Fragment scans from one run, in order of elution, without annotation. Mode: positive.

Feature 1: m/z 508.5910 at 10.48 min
{"data": [[461.3762, 766], [447.7977, 623], [441.3000, 870], [421.2166, 675], [381.2280, 597], [323.0922, 662], [286.1363, 818], [261.1543, 623], [256.2964, 1000], [243.1370, 714], [213.1025, 610], [210.1868, 740], [197.9682, 610], [122.1051, 675]]}

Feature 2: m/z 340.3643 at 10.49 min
{"data": [[338.3403, 1000], [338.2261, 354], [322.3093, 372], [309.9669, 336], [265.1512, 328], [240.9633, 389], [227.1504, 345], [221.1434, 363], [191.1395, 557], [188.1029, 496], [109.0997, 319], [100.0410, 372]]}

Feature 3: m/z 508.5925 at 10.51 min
{"data": [[506.2548, 888], [505.3123, 612], [465.3535, 1000], [444.3546, 638], [442.3074, 963], [349.3253, 625], [335.1837, 600], [312.1604, 600], [284.3377, 650], [276.0889, 688], [268.3005, 850], [226.9476, 625], [163.1106, 675], [158.9712, 625]]}

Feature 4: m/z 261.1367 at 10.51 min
{"data": [[259.2849, 924], [259.1107, 830], [219.1028, 1000], [214.1582, 774], [201.0688, 811], [192.2056, 963], [186.0067, 679], [184.0116, 774], [172.0187, 660], [105.9524, 660]]}

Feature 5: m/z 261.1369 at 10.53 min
{"data": [[259.1678, 467], [259.0793, 1000], [259.0576, 489], [258.2780, 391], [196.1239, 533], [178.0215, 413], [141.0620, 511]]}

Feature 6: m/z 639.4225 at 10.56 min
{"data": [[636.5000, 800], [636.3817, 1000], [426.4148, 908], [419.2489, 769], [360.1690, 785], [306.2386, 862], [287.1464, 831], [283.1303, 754], [230.2559, 769], [219.1879, 985], [165.0453, 769], [147.1203, 785], [135.0547, 939], [105.0691, 800]]}

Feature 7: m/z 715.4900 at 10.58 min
{"data": [[713.4590, 555], [649.4324, 211], [529.3478, 218], [441.3018, 227], [362.9286, 220], [362.2385, 550], [361.2370, 1000], [357.2056, 206], [305.1717, 438], [303.1563, 266], [275.1637, 860], [249.1436, 252], [226.9520, 482], [223.1300, 950]]}

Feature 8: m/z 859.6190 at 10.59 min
{"data": [[859.6249, 70], [716.4720, 55], [574.3808, 56], [530.3735, 56], [475.3116, 61], [443.3076, 111], [442.3033, 228], [441.2969, 1000], [284.8175, 53], [247.1188, 58], [237.1134, 53], [226.9508, 65], [215.0326, 52], [147.1421, 57]]}

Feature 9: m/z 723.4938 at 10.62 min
{"data": [[721.5212, 545], [721.4289, 390], [685.4265, 610], [377.2185, 540], [367.2188, 513], [361.2308, 342], [339.1920, 749], [329.1742, 422], [321.2398, 401], [305.1639, 364], [303.1589, 1000], [298.2388, 465], [275.1590, 465], [223.1346, 502]]}

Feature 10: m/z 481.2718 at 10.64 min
{"data": [[479.3208, 102], [479.2586, 108], [471.8173, 92], [448.9175, 88], [446.7864, 104], [443.2973, 118], [442.2970, 291], [441.2962, 1000], [441.1754, 92], [440.8410, 94], [438.3415, 98], [398.3698, 94], [327.2271, 112], [133.1120, 98]]}

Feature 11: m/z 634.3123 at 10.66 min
{"data": [[634.3057, 269], [632.2966, 166], [574.2791, 182], [572.2775, 259], [546.2023, 213], [538.3017, 192], [426.2080, 206], [424.2096, 209], [384.1885, 127], [336.2243, 295], [335.2180, 1000], [318.2149, 125], [247.1323, 156], [195.1006, 131]]}

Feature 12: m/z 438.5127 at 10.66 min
{"data": [[433.6909, 600], [353.1103, 484], [318.0596, 453], [298.3559, 453], [274.8232, 579], [271.1534, 516], [242.2831, 527], [237.1040, 495], [231.1747, 527], [214.2502, 1000], [187.0446, 537], [166.0773, 463], [149.0289, 537], [127.0358, 600]]}

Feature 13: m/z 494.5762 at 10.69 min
{"data": [[492.4922, 667], [491.3018, 880], [460.2437, 613], [458.2605, 733], [419.3065, 800], [413.2646, 973], [411.4984, 773], [378.7487, 814], [312.3408, 613], [271.3247, 613], [253.8788, 627], [226.9534, 1000], [215.1205, 707], [190.8753, 680]]}

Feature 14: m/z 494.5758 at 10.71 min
{"data": [[491.2961, 988], [458.2841, 454], [457.2769, 454], [455.1344, 477], [454.2050, 604], [419.3197, 1000], [365.2907, 477], [331.2697, 477], [318.7965, 465], [309.2733, 512], [270.2733, 512], [226.9517, 779], [216.9225, 546], [184.8929, 651]]}

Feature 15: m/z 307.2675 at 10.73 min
{"data": [[305.2327, 47], [305.1577, 1000], [287.1531, 35], [280.9711, 23], [269.1059, 24], [262.8714, 23], [260.1639, 25], [223.1689, 26], [211.0615, 24], [158.9659, 24], [137.1374, 23], [135.1149, 23], [98.1073, 28], [81.0508, 35]]}

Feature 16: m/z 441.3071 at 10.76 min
{"data": [[439.5062, 429], [439.2362, 24], [438.5025, 1000], [437.2349, 49], [226.9501, 23]]}

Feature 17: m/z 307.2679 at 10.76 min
{"data": [[305.6711, 46], [305.1569, 1000], [304.2991, 46], [247.1280, 41], [238.9341, 41], [210.1487, 41], [185.0874, 55], [161.1312, 41], [109.1036, 54]]}

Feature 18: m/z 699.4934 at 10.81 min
{"data": [[697.4614, 215], [625.4109, 173], [515.3712, 133], [511.3380, 165], [430.9138, 193], [425.2663, 154], [362.9241, 162], [362.2390, 285], [361.2366, 1000], [343.2219, 241], [321.1645, 156], [315.1940, 387], [275.1622, 261], [223.1290, 135]]}

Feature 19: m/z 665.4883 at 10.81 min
{"data": [[663.4598, 184], [663.4185, 338], [662.6780, 146], [368.1718, 131], [360.2177, 159], [359.2201, 1000], [311.2959, 215], [296.2289, 131], [289.1942, 141], [241.2010, 136], [226.9499, 177], [180.1177, 159], [165.0993, 139], [158.9629, 169]]}

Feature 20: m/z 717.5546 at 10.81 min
{"data": [[715.4797, 492], [715.4202, 1000], [451.3123, 546], [381.2897, 423], [375.2480, 415], [361.2332, 692], [357.1945, 454], [339.1560, 454], [318.7386, 415], [297.1775, 639], [275.1642, 792], [252.8724, 415], [226.9480, 523], [193.0895, 415]]}

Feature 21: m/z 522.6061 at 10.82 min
{"data": [[520.5843, 1000], [485.3601, 504], [441.3766, 398], [388.8508, 421], [350.3365, 459], [326.3519, 406], [320.8633, 519], [270.2666, 406], [252.8783, 384], [237.0493, 346], [217.9377, 368], [184.8882, 947], [163.1487, 376], [107.9695, 444]]}

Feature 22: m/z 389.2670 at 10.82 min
{"data": [[387.2098, 1000], [375.2319, 430], [374.2323, 729], [371.2332, 458], [359.2133, 757], [347.2007, 458], [333.2080, 458], [252.8740, 430], [229.8456, 402], [221.1461, 402], [186.8872, 523], [184.8888, 626], [177.1068, 392], [133.0846, 486]]}

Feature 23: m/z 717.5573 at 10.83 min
{"data": [[715.4578, 945], [699.5364, 536], [685.5076, 764], [517.4057, 473], [449.3358, 607], [430.9169, 457], [361.2411, 543], [337.1674, 630], [305.1767, 480], [291.1635, 465], [275.1638, 1000], [243.1768, 473], [223.1291, 811], [191.1030, 614]]}

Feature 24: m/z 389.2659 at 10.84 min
{"data": [[387.1982, 1000], [377.7764, 600], [374.2318, 662], [353.2079, 770], [334.2037, 569], [333.2693, 723], [332.2020, 908], [317.0807, 800], [288.1490, 569], [277.1842, 692], [248.0299, 739], [185.8870, 662], [184.8871, 569], [167.0252, 631]]}

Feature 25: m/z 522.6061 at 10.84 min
{"data": [[520.5793, 731], [519.8292, 769], [488.4627, 590], [479.7094, 705], [442.2881, 641], [353.2378, 744], [350.3411, 628], [320.8621, 667], [275.1627, 924], [270.3087, 615], [234.1198, 680], [201.9585, 577], [187.0666, 603], [184.8904, 1000]]}

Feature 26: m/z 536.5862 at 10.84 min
{"data": [[521.5731, 536], [503.3138, 597], [499.3344, 731], [491.4186, 536], [453.7885, 597], [447.3966, 634], [333.9527, 926], [312.3288, 561], [285.3013, 549], [284.2957, 1000], [279.1593, 561], [268.8188, 536], [226.9515, 792], [221.2228, 573]]}

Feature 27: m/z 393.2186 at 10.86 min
{"data": [[391.2834, 440], [391.1969, 452], [390.2799, 476], [390.2485, 1000], [390.2094, 583], [390.1819, 571], [334.1858, 488], [332.2711, 536], [326.1647, 488], [325.1699, 476], [226.9589, 512], [171.1166, 464], [167.0309, 536], [149.0215, 631]]}

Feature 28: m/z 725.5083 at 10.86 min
{"data": [[723.4843, 445], [722.5153, 230], [686.4234, 268], [685.4399, 427], [641.4128, 321], [592.8162, 407], [362.9583, 249], [362.2345, 306], [361.2341, 457], [339.1873, 344], [303.1558, 1000], [275.1616, 381], [217.1303, 223], [213.1660, 234]]}

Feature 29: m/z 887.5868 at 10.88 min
{"data": [[869.5643, 179], [610.2700, 159], [609.2736, 453], [608.2562, 151], [592.2653, 284], [591.2601, 1000], [560.2363, 96], [559.2357, 178], [550.2519, 189], [549.2520, 345], [548.2372, 127], [532.2485, 103], [531.2430, 266], [503.2469, 118]]}

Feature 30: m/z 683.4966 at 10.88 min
{"data": [[681.4686, 1000], [680.4747, 190], [613.4125, 231], [535.5816, 193], [516.5380, 178], [515.3619, 209], [509.3324, 215], [385.2380, 212], [376.2155, 227], [375.2127, 240], [362.2379, 452], [361.2371, 583], [305.1736, 315], [275.1655, 337]]}

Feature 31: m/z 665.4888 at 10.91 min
{"data": [[663.4580, 133], [662.4473, 44], [662.3754, 50], [662.2336, 43], [626.2032, 52], [430.9272, 55], [362.9326, 174], [361.2281, 61], [360.2224, 199], [359.2201, 1000], [303.1525, 44], [226.9520, 43], [223.1283, 63], [195.1226, 56]]}

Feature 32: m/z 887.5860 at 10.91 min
{"data": [[610.2735, 232], [609.2698, 374], [608.2590, 227], [592.2667, 467], [591.2617, 1000], [577.2399, 96], [559.2411, 218], [550.2554, 122], [548.2462, 181], [532.2361, 103], [531.2413, 173], [456.3185, 123], [455.3123, 104], [226.9514, 136]]}

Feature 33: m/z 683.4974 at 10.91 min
{"data": [[681.4728, 1000], [680.4446, 292], [515.4030, 190], [409.2679, 154], [382.2708, 146], [361.2365, 290], [331.2826, 167], [316.1988, 154], [315.1956, 267], [306.1877, 200], [305.1710, 351], [275.1612, 608], [217.1047, 208], [179.0700, 180]]}

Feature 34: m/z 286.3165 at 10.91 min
{"data": [[284.2966, 1000], [284.1204, 418], [269.2932, 449], [268.3013, 480], [268.2035, 388], [258.2531, 582], [253.1949, 572], [245.8885, 521], [241.2388, 418], [231.8815, 408], [187.1463, 459], [133.0896, 367], [132.9886, 469], [114.8831, 449]]}

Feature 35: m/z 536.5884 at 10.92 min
{"data": [[533.3773, 809], [515.0686, 539], [514.1702, 550], [501.2952, 517], [472.9309, 506], [453.7888, 910], [404.9369, 663], [354.3698, 528], [284.2943, 933], [228.2313, 573], [215.1035, 494], [151.1090, 550], [141.1241, 506], [129.9894, 1000]]}

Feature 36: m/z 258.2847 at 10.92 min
{"data": [[256.3060, 1000], [256.2565, 579], [256.1327, 697], [239.1470, 395], [226.1290, 540], [218.9826, 684], [215.8660, 526], [213.8909, 553], [211.1347, 592], [210.1554, 632], [188.0267, 605], [161.1042, 460], [129.0611, 566], [63.9752, 645]]}

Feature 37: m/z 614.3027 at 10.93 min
{"data": [[611.9182, 89], [611.4241, 107], [558.2640, 97], [557.2801, 99], [556.2650, 195], [555.2766, 120], [554.2672, 261], [520.2803, 93], [361.2303, 122], [318.2115, 284], [317.2083, 1000], [299.2145, 73], [298.2144, 266], [188.1175, 88]]}

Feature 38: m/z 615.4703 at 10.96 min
{"data": [[615.4619, 695], [613.4450, 690], [613.3408, 444], [612.4196, 157], [611.9216, 95], [611.4175, 127], [558.2667, 177], [556.2664, 324], [554.2697, 214], [361.2372, 179], [318.2114, 253], [317.2102, 1000], [298.2134, 147], [233.1536, 114]]}

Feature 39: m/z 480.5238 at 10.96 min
{"data": [[478.3833, 305], [478.3226, 549], [477.3170, 634], [442.2960, 653], [442.2592, 317], [441.2960, 1000], [384.2101, 329], [371.1723, 360], [307.2643, 384], [276.1223, 305], [256.2614, 567], [197.1291, 439], [192.1892, 336], [149.0315, 360]]}

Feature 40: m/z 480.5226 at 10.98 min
{"data": [[480.5158, 1000], [442.2997, 142], [441.2974, 182], [419.3113, 53], [413.2010, 52], [395.1876, 49], [299.3238, 57], [256.2643, 139], [251.0993, 50], [243.2830, 49], [175.9567, 60], [167.0375, 60], [149.0291, 50], [135.1268, 73]]}

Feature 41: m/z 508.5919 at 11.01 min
{"data": [[506.5288, 1000], [475.7996, 353], [471.3040, 423], [470.2923, 404], [441.2950, 391], [440.2196, 365], [423.1670, 359], [308.1683, 314], [270.3106, 398], [226.9440, 519], [226.0986, 359], [184.8875, 320], [167.1387, 320], [167.0924, 327]]}

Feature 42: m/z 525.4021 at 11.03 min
{"data": [[523.6002, 636], [522.5970, 1000], [522.5327, 59], [522.1570, 46], [482.5287, 47], [481.5175, 103], [480.5181, 312], [455.3127, 93], [326.3328, 90], [320.8606, 57], [270.3163, 71], [256.8944, 49], [252.8742, 70], [184.8878, 59]]}

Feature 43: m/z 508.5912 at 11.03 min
{"data": [[506.5357, 1000], [505.4208, 557], [505.3590, 464], [465.5156, 433], [441.2936, 742], [435.2331, 423], [423.1595, 495], [413.8239, 443], [343.1269, 443], [289.1915, 505], [257.3093, 443], [241.1614, 423], [226.9557, 742], [209.1525, 443]]}

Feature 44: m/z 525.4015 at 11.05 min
{"data": [[523.6013, 549], [523.5252, 24], [523.3765, 54], [522.5965, 1000], [481.5173, 110], [480.5120, 185], [464.5354, 28], [456.8528, 24], [388.8474, 35], [320.8636, 26], [312.3244, 70], [282.3072, 26], [252.8703, 27], [184.8863, 58]]}

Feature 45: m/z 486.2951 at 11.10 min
{"data": [[484.3936, 48], [484.2875, 823], [483.3841, 129], [483.2672, 114], [453.3107, 49], [452.3083, 55], [451.3103, 142], [450.3047, 496], [449.3137, 309], [448.3097, 1000], [441.3680, 120], [229.2349, 55], [228.2323, 536], [137.1351, 51]]}

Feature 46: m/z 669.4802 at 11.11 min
{"data": [[667.4751, 688], [667.4111, 307], [666.4765, 1000], [665.4561, 337], [504.9584, 268], [498.9063, 337], [377.8230, 303], [362.9298, 420], [361.2358, 346], [360.2227, 463], [359.2138, 410], [275.1562, 293], [226.9482, 717], [109.0870, 259]]}

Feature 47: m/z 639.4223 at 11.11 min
{"data": [[637.4484, 680], [637.4081, 786], [637.3580, 563], [594.2769, 758], [569.3049, 1000], [427.1798, 515], [340.2636, 563], [337.2305, 971], [315.1898, 544], [311.1974, 534], [226.9527, 631], [207.1003, 913], [186.0907, 544], [105.0691, 602]]}

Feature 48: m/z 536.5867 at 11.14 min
{"data": [[536.5788, 1000], [534.3676, 98], [494.5173, 72], [492.5548, 115], [284.2943, 214], [278.8132, 75], [268.2281, 86], [265.9837, 97], [232.7903, 75], [226.9535, 103], [215.0848, 74], [200.9469, 75], [129.9906, 100], [128.0450, 80]]}

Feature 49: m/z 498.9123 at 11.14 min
{"data": [[497.2753, 157], [496.2831, 100], [495.5690, 165], [455.3133, 339], [429.2341, 106], [362.9235, 312], [299.0471, 100], [294.9449, 186], [235.1038, 98], [226.9517, 1000], [184.8878, 161], [167.1459, 98], [158.9609, 272], [90.9810, 120]]}

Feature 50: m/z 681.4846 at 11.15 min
{"data": [[678.4932, 50], [572.4030, 59], [571.3952, 89], [531.3651, 87], [360.2289, 155], [359.2214, 108], [345.2399, 56], [344.2309, 87], [343.2259, 76], [315.1898, 152], [304.1602, 249], [303.1573, 1000], [275.1617, 146], [223.1292, 66]]}

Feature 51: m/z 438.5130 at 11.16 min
{"data": [[436.3150, 248], [435.2348, 233], [378.3301, 224], [369.1882, 300], [323.2026, 224], [303.1401, 219], [292.1665, 290], [242.2798, 333], [224.1126, 219], [215.2575, 233], [214.2517, 271], [173.0228, 1000], [149.0302, 262], [113.1359, 233]]}

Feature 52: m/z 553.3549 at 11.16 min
{"data": [[553.3619, 36], [551.6204, 40], [551.3552, 124], [550.6227, 75], [550.5802, 42], [550.4263, 29], [499.2793, 87], [498.2811, 277], [497.2784, 1000], [455.3038, 36], [442.2206, 46], [441.2125, 74], [400.0682, 33], [199.0952, 30]]}

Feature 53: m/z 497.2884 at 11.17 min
{"data": [[495.5661, 668], [495.2462, 158], [494.5654, 891], [463.7768, 103], [463.2841, 113], [456.3122, 107], [455.3184, 210], [444.2243, 96], [430.9137, 141], [275.1108, 118], [226.9519, 1000], [214.9306, 94], [158.9646, 178], [119.0953, 96]]}

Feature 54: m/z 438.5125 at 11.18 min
{"data": [[424.2608, 301], [405.4608, 335], [402.4367, 272], [390.3791, 249], [371.2948, 277], [371.1640, 382], [336.3801, 283], [315.7222, 295], [245.0679, 260], [223.9103, 249], [184.8875, 249], [174.0256, 260], [173.0186, 1000], [93.9631, 254]]}

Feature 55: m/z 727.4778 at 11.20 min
{"data": [[725.5026, 881], [724.5004, 806], [443.2857, 612], [383.2245, 918], [371.1819, 843], [361.2341, 1000], [360.2433, 709], [341.2138, 538], [303.1602, 530], [273.1426, 702], [259.1312, 761], [245.1193, 582], [223.1324, 911], [219.0983, 866]]}

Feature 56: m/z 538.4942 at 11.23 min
{"data": [[538.4892, 1000], [536.5767, 528], [535.8314, 86], [493.5536, 88], [458.9529, 101], [336.9221, 94], [265.9644, 109], [260.1910, 145], [216.1328, 83], [215.1279, 467], [200.9513, 102], [198.1192, 127], [197.1166, 412], [109.1088, 81]]}

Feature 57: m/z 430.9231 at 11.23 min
{"data": [[429.3286, 140], [429.2753, 138], [429.2483, 91], [428.2333, 134], [391.2189, 82], [375.2070, 84], [363.0061, 91], [226.9526, 1000], [177.1104, 86], [162.0482, 93], [161.1349, 95], [158.9651, 141], [133.1037, 88], [88.9541, 82]]}

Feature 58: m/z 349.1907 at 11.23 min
{"data": [[347.2374, 768], [347.1572, 768], [283.1557, 732], [232.1792, 804], [227.0134, 1000], [203.1069, 696], [177.1263, 732]]}

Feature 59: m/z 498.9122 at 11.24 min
{"data": [[497.4021, 111], [497.2539, 102], [496.5793, 110], [496.3653, 74], [496.2581, 72], [495.5722, 146], [456.3165, 78], [455.3276, 72], [426.0685, 78], [362.9327, 83], [333.1153, 83], [226.9524, 1000], [158.9655, 134], [125.0927, 78]]}

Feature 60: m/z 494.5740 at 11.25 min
{"data": [[492.4435, 747], [491.3090, 444], [479.5469, 434], [455.3124, 555], [453.3296, 465], [433.3709, 434], [430.9220, 545], [409.2305, 565], [284.2955, 717], [271.2932, 434], [242.2480, 454], [226.9540, 1000], [163.1522, 444], [135.0487, 495]]}

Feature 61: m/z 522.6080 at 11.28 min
{"data": [[520.5787, 324], [520.4019, 343], [519.3926, 158], [481.5159, 220], [480.5122, 1000], [480.3542, 200], [479.3587, 164], [478.3519, 335], [455.3145, 162], [388.8512, 171], [312.3242, 269], [270.3149, 275], [256.2625, 134], [184.8925, 171]]}

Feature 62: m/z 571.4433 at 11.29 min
{"data": [[569.6125, 165], [569.4142, 292], [569.3617, 307], [569.3120, 1000], [568.5853, 179], [522.4592, 153], [456.3906, 142], [398.4012, 145], [372.2453, 159], [315.1839, 170], [311.2004, 148], [293.2073, 230], [92.1065, 165], [69.0413, 145]]}

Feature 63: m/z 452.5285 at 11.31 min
{"data": [[419.2584, 417], [414.2796, 500], [413.2700, 781], [326.1786, 489], [315.9831, 437], [315.1523, 1000], [243.0990, 458], [228.2689, 542], [227.2516, 479], [187.0283, 458], [181.1230, 469], [171.0148, 427], [152.1155, 489], [120.9901, 542]]}

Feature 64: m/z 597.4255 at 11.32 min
{"data": [[597.4227, 202], [595.3771, 1000], [594.6614, 125], [565.6561, 133], [550.5895, 162], [509.2716, 112], [359.2326, 112], [315.1841, 117], [312.3145, 121], [226.9490, 254], [158.9661, 144], [157.0669, 115], [155.0630, 112], [122.0986, 125]]}

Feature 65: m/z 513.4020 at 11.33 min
{"data": [[511.4087, 118], [511.2863, 69], [510.5732, 154], [480.5143, 65], [470.4350, 62], [470.3720, 65], [415.2568, 53], [312.3211, 83], [240.2712, 56], [237.1059, 146], [236.0976, 167], [235.0936, 1000], [193.1198, 156], [189.0152, 55]]}

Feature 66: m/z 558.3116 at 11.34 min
{"data": [[556.4424, 51], [555.4417, 119], [526.3107, 122], [525.3215, 94], [524.3209, 862], [523.3284, 351], [522.3235, 1000], [487.2363, 59], [485.7569, 53], [335.2598, 54], [169.0918, 56], [158.9635, 54], [133.1005, 58], [116.1446, 59]]}

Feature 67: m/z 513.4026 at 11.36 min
{"data": [[511.4109, 95], [511.2484, 35], [510.5798, 96], [470.3658, 34], [470.3303, 50], [468.3399, 36], [331.2454, 30], [257.0980, 32], [238.1015, 31], [237.1117, 53], [236.0987, 99], [235.0946, 1000], [226.9500, 43], [193.1251, 167]]}

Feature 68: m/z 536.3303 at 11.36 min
{"data": [[533.4005, 332], [533.3096, 164], [503.3411, 278], [502.3363, 583], [501.3521, 294], [500.3428, 1000], [470.3661, 208], [469.3638, 521], [377.1874, 228], [284.3019, 180], [265.9662, 233], [213.1150, 170], [195.1070, 233], [109.1009, 192]]}

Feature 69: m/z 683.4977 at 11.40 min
{"data": [[597.4145, 651], [517.3879, 373], [403.1145, 740], [401.1165, 802], [362.2357, 411], [360.2286, 458], [345.2410, 706], [303.1598, 337], [275.1634, 1000], [238.0929, 328], [236.0955, 479], [223.1313, 453], [189.0892, 298], [145.0602, 286]]}

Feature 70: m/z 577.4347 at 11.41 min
{"data": [[575.3874, 842], [574.9596, 484], [571.4097, 495], [540.3151, 474], [539.3309, 1000], [469.3621, 674], [463.2808, 558], [417.2599, 474], [376.9502, 516], [351.2554, 590], [320.0908, 474], [254.2886, 558], [251.1245, 474], [235.2056, 516]]}

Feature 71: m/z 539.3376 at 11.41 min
{"data": [[537.6234, 418], [537.5773, 546], [537.3338, 243], [536.5828, 1000], [519.3998, 179], [509.2982, 171], [504.2712, 171], [494.5350, 314], [469.3380, 228], [458.9443, 303], [359.9473, 207], [254.2852, 186], [128.1064, 171], [44.9991, 182]]}

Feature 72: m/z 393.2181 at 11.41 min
{"data": [[378.9816, 281], [376.9231, 219], [362.1937, 250], [360.2154, 281], [293.8160, 288], [235.1323, 244], [226.9550, 857], [197.2018, 244], [188.0375, 244], [167.0322, 231], [158.9677, 1000], [149.0316, 381], [113.9420, 225]]}

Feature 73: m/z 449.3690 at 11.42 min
{"data": [[447.2943, 1000], [447.2195, 934], [447.1707, 645], [446.7751, 579], [446.2846, 592], [385.1748, 539], [380.9135, 579], [365.3253, 579], [361.2361, 566], [334.0592, 566], [268.8587, 553], [244.9716, 645], [192.1342, 579], [188.9474, 605]]}

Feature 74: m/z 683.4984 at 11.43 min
{"data": [[681.5618, 270], [681.4809, 774], [598.4162, 294], [595.3976, 457], [361.2300, 270], [345.2363, 377], [344.2308, 434], [315.1928, 592], [305.1703, 307], [301.1821, 431], [275.1638, 1000], [274.1577, 343], [261.1562, 278], [223.1350, 257]]}

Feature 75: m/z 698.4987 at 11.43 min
{"data": [[698.4886, 594], [695.4852, 112], [566.8876, 109], [430.9176, 141], [363.2420, 150], [361.2332, 174], [359.2163, 106], [346.2421, 184], [329.0947, 118], [313.2127, 107], [276.1640, 133], [275.1608, 1000], [226.9534, 136], [223.1309, 151]]}

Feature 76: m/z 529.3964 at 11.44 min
{"data": [[527.5570, 908], [527.4068, 159], [526.5558, 1000], [469.3959, 119], [341.3577, 146], [340.3547, 420], [322.3348, 111], [313.3285, 135], [312.3260, 429], [240.2751, 98], [236.1353, 135], [235.1303, 161], [226.9532, 197], [203.1033, 155]]}

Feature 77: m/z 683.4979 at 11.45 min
{"data": [[681.6279, 465], [597.5508, 313], [595.5377, 512], [517.5090, 374], [360.3133, 714], [346.3300, 320], [345.3235, 404], [344.3147, 504], [316.2724, 311], [315.2679, 823], [276.2315, 339], [275.2281, 1000], [234.2160, 345], [223.1838, 909]]}

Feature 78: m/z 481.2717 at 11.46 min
{"data": [[479.5537, 472], [460.5414, 584], [441.3995, 1000], [430.4935, 618], [418.3680, 461], [414.3673, 483], [413.4805, 495], [383.3778, 472], [377.3837, 528], [364.0017, 506], [323.2442, 449], [256.3210, 461], [227.1954, 427], [209.0955, 438]]}

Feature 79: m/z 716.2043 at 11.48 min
{"data": [[714.5336, 331], [427.3361, 506], [387.3037, 418], [385.3080, 420], [290.2035, 260], [288.2096, 177], [274.1842, 225], [272.1847, 1000], [270.1878, 773], [254.2100, 160], [227.0615, 162], [194.1243, 262], [192.1273, 161], [120.1377, 216]]}

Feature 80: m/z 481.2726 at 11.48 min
{"data": [[479.4723, 362], [443.5099, 451], [441.5066, 1000], [391.0573, 431], [377.4546, 373], [279.0436, 412], [263.2034, 608], [229.2497, 431], [221.2726, 421], [215.1961, 412], [187.1454, 490], [176.1489, 392], [175.1332, 382], [151.1499, 529]]}

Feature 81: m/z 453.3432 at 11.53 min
{"data": [[451.5050, 66], [451.4314, 87], [422.4559, 75], [393.4424, 59], [387.1617, 60], [261.1461, 62], [220.0592, 60], [217.0193, 72], [189.1815, 72], [188.1318, 134], [187.1265, 1000], [159.0436, 60], [155.1364, 108], [121.1435, 62]]}

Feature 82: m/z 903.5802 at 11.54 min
{"data": [[886.9869, 224], [885.9963, 190], [626.5801, 213], [625.5679, 462], [607.5526, 249], [606.5406, 190], [587.5547, 190], [565.5200, 172], [539.5196, 172], [538.5179, 156], [537.5057, 181], [363.0975, 172], [266.0946, 190], [227.0628, 1000]]}

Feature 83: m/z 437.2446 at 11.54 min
{"data": [[435.7214, 755], [435.4887, 717], [435.4523, 812], [435.3890, 717], [392.4756, 717], [377.3459, 698], [269.2440, 717], [266.0946, 1000], [260.7442, 924], [235.1733, 792], [227.0611, 736], [191.0783, 830], [122.1535, 924], [115.8583, 679]]}

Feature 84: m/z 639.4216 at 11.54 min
{"data": [[637.8224, 643], [637.7399, 589], [637.0092, 518], [636.7986, 643], [591.5966, 482], [572.7016, 527], [569.5846, 661], [565.7009, 500], [555.6921, 643], [516.6160, 893], [361.4002, 1000], [313.3583, 554], [262.2636, 455], [105.1225, 464]]}

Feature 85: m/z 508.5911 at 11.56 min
{"data": [[506.4651, 1000], [505.5428, 619], [469.4471, 887], [469.0876, 605], [437.3467, 676], [409.4086, 605], [331.2429, 662], [271.1840, 718], [268.1572, 704], [260.2502, 704], [227.0033, 619], [188.9411, 634], [184.9378, 634], [181.0872, 789]]}

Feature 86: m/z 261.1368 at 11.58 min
{"data": [[259.2224, 581], [259.1813, 1000], [259.1417, 757], [221.2202, 662], [219.2116, 649], [217.2122, 581], [217.1388, 513], [213.0606, 662], [205.2026, 554], [144.9142, 960], [119.1589, 703], [110.8439, 703], [97.9064, 851], [56.9325, 743]]}

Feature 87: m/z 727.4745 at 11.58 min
{"data": [[725.7397, 445], [725.6436, 548], [725.5941, 407], [686.6038, 615], [685.5927, 482], [663.6222, 615], [363.0272, 533], [331.2420, 393], [320.9453, 445], [275.2320, 1000], [263.2282, 452], [227.0062, 770], [223.1755, 422], [217.1799, 496]]}

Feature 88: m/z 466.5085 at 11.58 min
{"data": [[464.2936, 450], [463.8947, 720], [463.4146, 920], [463.2776, 410], [441.3283, 420], [437.4564, 510], [334.2156, 470], [266.3213, 420], [266.0314, 1000], [227.0040, 430], [158.9995, 400], [149.0673, 440], [130.0231, 430], [62.0579, 400]]}

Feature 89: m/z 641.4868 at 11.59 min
{"data": [[639.6487, 165], [639.5626, 1000], [639.4618, 119], [638.8302, 136], [638.6716, 153], [599.1436, 105], [424.4202, 102], [333.2266, 151], [281.2729, 117], [227.0069, 167], [160.0755, 102], [139.0631, 105], [133.0180, 107], [112.1091, 98]]}

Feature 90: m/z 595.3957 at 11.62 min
{"data": [[593.6483, 506], [550.8625, 327], [550.5938, 297], [525.5456, 1000], [457.0573, 405], [330.3344, 286], [321.0263, 607], [315.3522, 303], [281.1446, 292], [241.2717, 381], [227.0627, 732], [184.9821, 280], [175.1898, 297], [169.1922, 327]]}

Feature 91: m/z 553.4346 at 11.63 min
{"data": [[551.7602, 144], [551.6547, 76], [551.5843, 76], [551.4901, 1000], [550.7640, 283], [550.6658, 72], [550.5475, 95], [549.6563, 84], [431.0179, 140], [363.0120, 63], [352.9787, 60], [327.3123, 97], [253.2782, 66], [227.0092, 102]]}

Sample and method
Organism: Cyanobacteria
Mass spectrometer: maXis
Study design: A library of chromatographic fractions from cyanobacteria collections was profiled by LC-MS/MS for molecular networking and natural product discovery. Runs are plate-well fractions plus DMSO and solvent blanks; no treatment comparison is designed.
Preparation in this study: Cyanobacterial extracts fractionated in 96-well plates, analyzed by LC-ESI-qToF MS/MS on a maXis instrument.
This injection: method: LC-ESI-qToF MS/MS, maXis
Title: Cyanobacteria
